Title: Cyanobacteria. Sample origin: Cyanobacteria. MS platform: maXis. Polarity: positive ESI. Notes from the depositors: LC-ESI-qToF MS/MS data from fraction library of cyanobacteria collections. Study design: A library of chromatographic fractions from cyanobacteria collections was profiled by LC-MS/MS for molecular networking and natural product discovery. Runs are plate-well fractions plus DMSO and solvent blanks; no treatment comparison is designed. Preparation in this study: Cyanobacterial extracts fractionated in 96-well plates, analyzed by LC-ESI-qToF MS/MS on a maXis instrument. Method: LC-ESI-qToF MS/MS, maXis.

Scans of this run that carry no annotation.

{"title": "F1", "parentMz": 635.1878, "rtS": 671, "msms": [[158.964, 37], [196.101, 7], [209.079, 8], [226.950, 100], [227.957, 15], [283.254, 8], [294.939, 8], [311.285, 9], [340.190, 8], [359.870, 10], [359.927, 8], [362.928, 46], [363.929, 21], [390.842, 11], [430.914, 60], [467.064, 7], [498.907, 20], [515.437, 9], [523.428, 7], [569.307, 10], [631.493, 11], [633.413, 15]]}

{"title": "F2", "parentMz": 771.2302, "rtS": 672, "msms": [[107.019, 12], [147.114, 8], [158.962, 21], [216.925, 8], [226.950, 100], [279.102, 11], [357.033, 9], [362.922, 28], [417.012, 15], [418.008, 10], [430.913, 47], [433.250, 9], [473.071, 9], [498.827, 9], [498.902, 35], [499.361, 8], [566.892, 19], [601.186, 10], [623.435, 8], [634.875, 13], [702.864, 8], [769.517, 12]]}

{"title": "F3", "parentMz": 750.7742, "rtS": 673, "msms": [[693.346, 4], [709.381, 100], [710.384, 49], [711.381, 52], [712.383, 22], [713.383, 6], [747.850, 4]]}

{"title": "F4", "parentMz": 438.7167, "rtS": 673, "msms": [[132.829, 59], [139.032, 47], [158.963, 54], [188.988, 47], [214.252, 51], [242.292, 53], [297.064, 48], [301.166, 46], [305.161, 49], [342.900, 57], [371.170, 100], [372.161, 45], [373.129, 53], [417.353, 46], [419.188, 63], [426.948, 54], [436.265, 54], [438.712, 42]]}

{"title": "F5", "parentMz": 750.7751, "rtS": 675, "msms": [[695.344, 3], [709.379, 100], [710.383, 36], [711.380, 48], [712.382, 24], [713.384, 5]]}

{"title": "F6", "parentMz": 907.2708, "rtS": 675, "msms": [[226.949, 100], [294.933, 16], [362.926, 14], [430.912, 19], [498.902, 23], [537.225, 42], [555.231, 17], [556.238, 22], [566.884, 20], [569.242, 13], [570.267, 13], [581.217, 26], [582.214, 18], [588.268, 16], [613.237, 14], [631.245, 52], [632.257, 14], [633.258, 29], [634.874, 38], [702.860, 22], [770.854, 24], [903.560, 18]]}

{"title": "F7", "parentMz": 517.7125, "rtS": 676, "msms": [[226.951, 94], [242.925, 28], [243.939, 48], [249.144, 29], [264.920, 32], [307.120, 39], [311.913, 35], [313.316, 37], [385.172, 26], [405.860, 32], [411.358, 30], [439.279, 40], [449.193, 30], [453.157, 29], [475.305, 32], [478.488, 31], [480.512, 26], [514.388, 32], [514.525, 44], [515.354, 100], [515.539, 34]]}

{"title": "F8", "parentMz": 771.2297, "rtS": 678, "msms": [[158.964, 26], [211.088, 8], [226.948, 93], [227.952, 10], [294.930, 9], [362.924, 39], [363.935, 12], [430.912, 44], [473.073, 9], [480.563, 7], [498.903, 47], [566.888, 29], [567.332, 8], [567.891, 10], [634.875, 33], [669.964, 7], [700.588, 10], [723.478, 13], [724.472, 9], [768.731, 8], [768.796, 10], [769.522, 100]]}

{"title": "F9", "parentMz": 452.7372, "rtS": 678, "msms": [[63.938, 70], [162.049, 61], [180.988, 91], [184.902, 67], [226.951, 86], [242.286, 68], [259.025, 79], [286.697, 63], [315.091, 61], [325.202, 65], [354.799, 81], [368.138, 84], [371.146, 46], [386.186, 100], [450.456, 65]]}

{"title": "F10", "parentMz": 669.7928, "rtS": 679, "msms": [[146.113, 23], [158.969, 32], [226.949, 100], [227.950, 26], [234.093, 30], [292.262, 23], [293.999, 26], [309.903, 27], [312.321, 29], [343.276, 23], [362.925, 81], [363.931, 26], [420.807, 24], [430.909, 88], [431.904, 36], [469.384, 24], [526.796, 29], [613.434, 23], [666.973, 48], [667.135, 32], [667.510, 37], [669.789, 24]]}

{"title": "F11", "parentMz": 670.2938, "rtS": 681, "msms": [[113.059, 26], [129.049, 25], [135.086, 26], [158.966, 53], [177.052, 29], [226.953, 100], [232.889, 32], [243.937, 26], [362.922, 95], [381.975, 31], [430.913, 43], [498.898, 30], [569.389, 27], [570.824, 27], [598.968, 30], [605.903, 26], [640.474, 35], [666.780, 25], [666.982, 28], [667.707, 37], [668.003, 28], [668.628, 55]]}

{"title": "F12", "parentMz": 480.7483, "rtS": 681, "msms": [[123.113, 36], [150.055, 34], [174.937, 31], [226.952, 28], [228.229, 64], [229.245, 27], [229.269, 29], [230.279, 36], [256.261, 100], [256.298, 40], [270.310, 32], [284.297, 64], [312.320, 34], [315.770, 36], [325.324, 28], [328.692, 30], [340.373, 28], [369.192, 40], [434.336, 30], [441.299, 28], [478.315, 28], [478.362, 42]]}
